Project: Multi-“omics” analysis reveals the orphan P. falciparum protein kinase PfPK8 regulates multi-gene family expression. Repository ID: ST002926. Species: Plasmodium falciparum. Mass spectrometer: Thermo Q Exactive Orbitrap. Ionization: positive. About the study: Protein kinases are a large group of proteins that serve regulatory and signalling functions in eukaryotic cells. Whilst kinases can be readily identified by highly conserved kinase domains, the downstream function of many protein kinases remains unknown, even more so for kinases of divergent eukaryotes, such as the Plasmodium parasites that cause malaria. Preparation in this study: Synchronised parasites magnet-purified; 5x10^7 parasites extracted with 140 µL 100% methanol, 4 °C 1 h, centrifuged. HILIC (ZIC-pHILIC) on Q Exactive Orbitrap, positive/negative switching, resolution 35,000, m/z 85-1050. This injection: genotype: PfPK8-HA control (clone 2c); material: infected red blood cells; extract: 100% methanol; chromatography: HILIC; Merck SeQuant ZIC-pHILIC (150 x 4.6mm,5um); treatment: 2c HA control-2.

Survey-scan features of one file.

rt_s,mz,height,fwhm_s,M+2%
911,411.056,2.9e5,9,-
911,719.204,2.9e5,8,-
911,779.118,2.5e5,9,-
911,323.120,2.5e5,8,-
911,192.138,1.9e5,313,-
911,134.058,1.7e5,11,-
912,265.114,6.5e5,10,-
912,837.159,2.4e5,7,-
912,760.584,2.4e5,15,-
912,526.873,1.5e5,11,-
912,668.264,1.5e5,11,-
913,315.095,2.6e5,10,-
913,813.683,2.1e5,12,-
913,231.006,1.9e5,10,-
913,362.187,1.4e5,8,-
914,511.096,5.4e5,12,-
914,250.118,3.5e5,618,-
914,250.188,2.5e5,786,-
914,599.401,1.9e5,10,-
914,482.111,1.6e5,11,-
914,130.159,1.2e5,10,-
915,155.043,1.2e6,14,-
915,371.036,3.0e5,15,-
915,253.080,2.8e5,12,-
915,339.251,2.7e5,8,-
915,171.017,2.7e5,14,-
915,156.091,2.5e5,9,-
915,592.213,2.2e5,10,-
915,278.098,1.9e5,11,-
915,114.091,1.8e5,9,-
915,211.144,1.3e5,4,-
915,246.182,1.2e5,13,-
915,227.139,1.2e5,5,-
915,527.070,1.1e5,13,-
916,86.060,7.2e5,5,-
916,205.082,5.1e5,12,-
916,262.103,2.7e5,12,-
916,302.565,1.7e5,8,-
916,419.314,1.4e5,16,-
916,788.613,1.4e5,23,-
916,204.134,1.2e5,15,-
917,363.079,1.9e5,8,-
917,329.244,1.3e5,13,-
917,246.145,1.2e5,10,-
917,393.290,1.2e5,11,-
917,789.618,1.1e5,8,-
918,122.586,9.1e5,13,-
918,184.055,5.6e5,4,-
918,359.156,4.3e5,14,-
918,110.071,3.9e5,37,-
918,136.589,2.2e5,15,-
918,617.179,1.7e5,27,-
918,340.716,1.6e5,8,-
918,235.172,1.6e5,5,-
918,453.275,1.5e5,9,-
919,104.062,5.3e5,10,-
919,507.180,4.0e5,12,-
919,146.165,2.3e5,16,-
919,236.124,2.1e5,8,-
919,246.170,1.9e5,10,-
919,452.118,1.5e5,9,-
919,523.154,1.4e5,11,-
919,244.137,1.3e5,8,-
919,123.088,1.1e5,13,-
920,104.077,6.6e5,11,-
920,272.172,5.1e5,13,-
920,104.042,1.2e5,6,-
921,231.026,5.0e5,14,-
921,248.053,2.5e5,18,-
921,348.070,1.5e5,8,-
922,266.148,2.7e5,8,-
922,474.184,2.6e5,11,-
922,105.068,1.6e5,9,-
922,405.198,1.4e5,6,-
923,86.060,1.3e6,10,-
923,253.008,4.3e5,13,-
923,315.158,3.3e5,12,-
923,316.161,2.9e5,18,-
923,697.541,1.9e5,330,-
923,333.177,1.6e5,11,-
923,123.040,1.6e5,10,-
923,106.075,1.5e5,10,-
923,349.767,1.4e5,18,-
923,207.134,1.2e5,7,-
923,335.192,1.1e5,10,-
924,330.073,2.4e5,9,-
924,169.086,2.1e5,204,-
924,358.208,1.2e5,7,-
924,340.203,2.1e5,8,-
924,473.236,1.5e5,7,-
925,415.230,3.3e5,11,-
925,307.213,1.3e5,15,-
925,156.094,1.3e5,8,-
927,270.069,2.0e5,7,-
928,342.142,2.0e5,8,-
928,345.140,1.6e5,9,-
928,211.084,8.9e5,10,-
928,235.092,7.1e5,14,-
928,306.058,5.4e5,8,-
928,176.961,1.7e5,8,-
928,347.249,1.5e5,14,-
928,412.304,1.3e5,9,-
928,340.327,1.1e5,18,-
929,292.114,7.4e5,8,-
929,146.980,3.4e5,293,-
929,184.056,3.0e5,15,-
929,213.016,1.9e5,11,-
929,256.928,1.7e5,13,-
929,296.116,1.2e5,13,-
930,221.077,8.7e5,12,-
930,120.966,2.2e5,12,-
930,218.943,2.1e5,12,-
930,122.072,2.0e5,10,-
930,156.063,1.6e5,10,-
930,184.095,1.6e5,9,-
930,394.104,1.6e5,9,-
930,417.161,1.5e5,11,-
930,389.254,1.1e5,15,-
932,491.892,3.1e5,8,-
932,438.842,3.0e5,11,-
932,414.882,3.0e5,14,-
932,341.054,2.3e5,14,-
932,336.894,2.1e5,16,-
932,97.028,1.7e5,11,-
933,174.016,3.5e5,7,-
933,714.153,1.5e5,21,-
933,277.731,1.4e5,13,-
933,340.225,3.7e5,31,-
933,152.055,3.6e5,4,-
933,476.200,2.2e5,17,-
933,195.122,1.7e5,52,-
933,348.755,1.4e5,5,-
933,636.947,1.3e5,7,-
933,190.107,1.1e5,16,-
934,437.133,3.8e5,12,-
934,336.069,1.7e5,12,-
935,514.838,2.3e5,11,-
935,433.887,1.6e5,10,-
935,641.934,1.3e5,6,-
935,507.917,1.2e5,10,-
936,416.860,1.0e6,11,-
936,392.915,2.4e5,11,-
936,422.035,2.0e5,12,-
936,112.051,1.2e5,11,-
937,360.140,2.6e5,22,-
937,521.902,2.2e5,7,-
937,106.042,1.5e5,4,-
937,526.874,1.1e5,14,-
938,424.114,2.2e5,9,-
938,235.689,1.5e5,35,-
938,196.105,1.5e5,46,-
938,311.965,1.4e5,9,-
938,202.144,1.1e5,31,-
939,262.103,3.1e5,15,-
939,294.938,3.0e5,12,-
939,363.187,2.7e5,16,-
939,172.170,2.6e5,229,-
939,336.099,2.4e5,12,-
939,409.941,1.7e5,4,-
939,163.075,1.6e5,20,-
939,490.891,1.6e5,8,-
939,229.155,1.6e5,70,-
939,347.249,1.3e5,5,-
939,588.868,1.3e5,7,-
939,165.055,1.1e5,9,-
940,362.156,2.4e5,14,-
940,302.565,2.3e5,4,-
940,441.343,2.0e5,54,-
940,340.327,1.6e5,5,-
940,85.064,1.3e5,362,-
941,459.902,4.4e5,9,-
941,177.091,2.3e5,55,-
942,460.091,5.5e5,9,-
942,88.039,2.6e5,14,-
942,502.945,2.5e5,10,-
943,152.055,9.1e5,4,-
943,116.011,8.1e5,13,-
943,240.003,3.6e5,9,-
943,204.027,3.3e5,10,-
943,337.980,2.3e5,6,-
943,465.078,1.9e5,7,-
943,435.957,1.6e5,6,-
943,545.986,1.3e5,14,-
943,601.110,1.3e5,8,-
943,132.965,1.2e5,6,-
943,278.063,1.2e5,9,-
944,213.099,6.2e5,148,-
944,214.091,4.2e5,235,-
944,475.204,2.9e5,15,-
944,200.201,2.7e5,319,-
944,130.966,2.6e5,11,-
944,100.112,2.4e5,24,-
944,106.042,2.1e5,9,-
944,184.056,2.0e5,9,-
944,245.186,1.6e5,58,-
944,158.154,1.5e5,306,-
944,212.073,1.4e5,8,-
944,188.128,1.3e5,59,-
944,215.128,1.2e5,14,-
944,120.065,1.2e5,41,-
945,340.216,4.7e5,5,-
945,142.015,3.0e5,5,-
945,402.056,2.3e5,22,-
945,815.699,2.2e5,113,-
945,366.079,2.2e5,11,-
945,410.122,1.3e5,20,-
945,142.042,1.3e5,6,-
946,620.018,2.4e5,10,-
946,815.970,1.3e5,9,-
946,379.936,1.2e5,15,-
947,309.129,5.6e5,12,-
947,381.022,2.4e5,12,-
947,478.999,1.7e5,11,-
947,114.055,1.6e5,204,-
947,318.191,1.1e5,15,-
948,542.220,3.6e5,12,-
948,859.012,2.0e5,7,-
948,414.291,1.3e5,5,-
948,372.269,1.3e5,48,-
948,246.134,1.2e5,127,-
949,565.083,5.9e5,9,-
949,522.041,3.0e5,10,-
949,761.037,2.4e5,7,-
949,663.060,2.3e5,9,-
949,159.076,2.0e5,12,-
949,353.115,1.7e5,12,-
949,706.102,1.5e5,7,-
950,176.103,7.1e5,12,-
950,717.994,1.5e5,10,-
950,422.978,1.3e5,10,-
950,956.989,1.3e5,8,-
951,248.160,2.1e5,13,-
951,453.411,1.6e5,8,-
951,142.011,1.4e5,6,-
951,641.998,1.1e5,7,-
952,305.028,4.7e5,15,-
952,340.304,4.4e5,8,-
952,340.203,2.5e5,5,-
952,446.047,1.9e5,11,-
952,184.091,1.9e5,18,-
952,156.090,1.7e5,8,-
952,179.982,1.3e5,18,-
952,283.079,1.2e5,7,-
953,348.140,1.2e6,13,-
953,164.008,5.2e5,19,-
953,336.140,3.7e5,11,-
953,362.131,2.9e5,11,-
953,335.075,2.5e5,10,-
953,500.975,1.6e5,12,-
953,261.985,1.6e5,20,-
953,489.160,1.4e5,10,-
953,299.970,1.4e5,16,-
954,171.101,3.7e5,24,-
954,341.193,3.2e5,22,-
954,288.129,2.8e5,15,-
955,340.314,2.0e5,11,-
955,156.063,1.4e5,27,-
955,253.092,1.1e5,11,-
956,849.099,1.9e5,10,-
956,239.106,1.9e5,29,-
956,424.193,1.8e5,20,-
956,184.056,1.4e5,11,-
956,457.927,1.1e5,21,-
957,708.081,6.2e5,10,-
957,432.067,3.8e5,11,-
957,176.961,2.5e5,27,-
957,730.062,1.7e5,10,-
958,198.097,1.4e5,14,-
958,120.966,1.3e5,18,-
958,356.756,1.1e5,10,-
959,261.037,3.4e5,10,-
960,589.044,3.9e5,11,-
960,219.005,2.9e5,11,-
960,340.204,2.8e5,9,-
960,283.020,1.2e5,23,-
960,665.040,6.2e5,10,-
960,205.082,5.1e5,12,-
960,502.986,3.2e5,11,-
960,237.016,3.2e5,10,-
960,313.029,3.1e5,11,-
960,308.075,1.4e5,12,-
960,88.076,1.1e5,83,-
962,405.009,8.2e5,14,-
962,273.037,7.0e5,12,-
962,474.183,4.6e5,19,-
962,360.150,1.6e5,13,-
962,265.180,1.5e5,256,-
962,567.062,1.4e5,11,-
962,687.019,1.3e5,9,-
962,605.018,1.2e5,8,-
963,390.198,7.7e5,13,-
963,291.047,2.8e5,10,-
963,417.138,1.9e5,12,-
963,746.569,1.2e5,14,-
963,329.004,1.1e5,10,-
964,111.044,2.6e5,398,-
964,183.086,3.9e5,180,-
964,319.113,3.7e5,11,-
964,319.161,3.6e5,13,-
964,300.203,2.6e5,18,-
964,1013.120,1.2e5,8,-
965,182.058,4.1e5,11,-
965,588.086,3.9e5,10,-
965,545.044,2.2e5,12,-
965,366.096,1.9e5,10,-
965,391.201,1.4e5,13,-
966,508.002,3.6e5,29,-
966,422.036,3.0e5,16,-
968,324.059,7.9e5,13,-
968,469.050,4.7e5,13,-
968,346.041,3.0e5,13,-
968,327.035,1.6e5,13,-
968,200.068,1.5e5,13,-
968,263.013,1.4e5,13,-
968,112.051,1.1e5,16,-
968,632.076,2.5e5,9,-
971,207.998,2.8e5,13,-
971,348.757,1.2e5,6,-
972,239.139,2.2e5,160,-
972,404.189,2.2e5,12,-
972,120.966,2.0e5,4,-
973,502.250,1.2e6,12,7
973,340.314,2.4e5,10,-
973,260.149,2.1e5,242,-
973,460.167,1.7e5,14,-
973,546.241,1.3e5,11,-
973,405.196,1.3e5,6,-
973,487.109,1.3e5,10,-
973,334.259,1.2e5,29,-
973,439.143,1.2e5,24,-
973,190.107,1.1e5,30,-
974,142.590,3.1e5,17,-
974,340.805,2.0e5,49,-
974,132.066,1.6e5,74,-
974,290.145,1.5e5,17,-
974,386.131,1.2e5,9,-
975,411.113,3.1e5,11,-
977,213.048,2.5e5,11,-
977,509.089,1.3e5,10,-
978,453.411,1.8e5,32,-
979,442.147,3.9e5,14,-
979,367.109,2.6e5,9,-
979,347.249,1.5e5,13,-
979,295.094,1.3e5,11,-
980,199.033,1.1e6,11,-
980,376.182,2.7e5,12,-
980,185.116,2.2e5,33,-
980,348.757,1.4e5,7,-
980,100.112,2.9e5,40,-
980,358.233,1.4e5,37,-
980,480.260,1.3e5,13,-
980,116.034,1.1e5,8,-
982,215.006,3.6e5,11,-
982,375.076,2.3e5,6,-
982,194.118,1.8e5,92,-
982,353.093,1.8e5,8,-
982,302.565,1.6e5,6,-
982,222.109,1.3e5,12,-
982,88.039,1.1e5,19,-
983,159.040,3.8e5,11,-
983,223.096,3.6e5,398,-
983,692.273,1.2e5,11,-
983,540.110,1.2e5,7,-
984,305.098,5.0e5,12,-
984,171.113,4.5e5,214,-
984,340.225,2.9e5,37,-
984,289.162,2.1e5,12,-
984,152.056,2.0e5,12,-
984,276.196,1.9e5,310,-
984,235.129,1.7e5,8,-
984,232.154,1.5e5,81,-
984,327.080,1.4e5,12,-
985,340.216,5.9e5,6,-
985,399.089,1.7e5,11,-
985,339.754,1.5e5,7,-
985,156.064,1.3e5,15,-
985,212.074,1.3e5,21,-
985,402.022,1.2e5,13,-
985,234.077,1.2e5,15,-
986,386.047,5.8e5,12,-
986,340.304,4.6e5,17,-
986,303.048,1.6e5,23,-
986,399.200,1.2e5,18,-
987,806.316,1.4e5,6,-
988,727.122,1.7e5,9,-
989,250.093,2.7e5,15,-
989,443.134,1.7e5,15,-
990,372.545,1.2e6,13,-
990,441.110,4.3e5,12,-
990,261.156,3.8e5,13,-
990,298.097,3.7e5,18,-
990,340.315,2.1e5,15,-
990,766.064,1.6e5,10,-
990,313.249,1.6e5,74,-
990,842.058,1.5e5,11,-
990,200.076,1.3e5,6,-
990,136.062,1.1e5,13,-
990,341.219,1.1e5,29,-
991,285.145,3.3e5,12,-
991,300.108,1.8e5,11,-
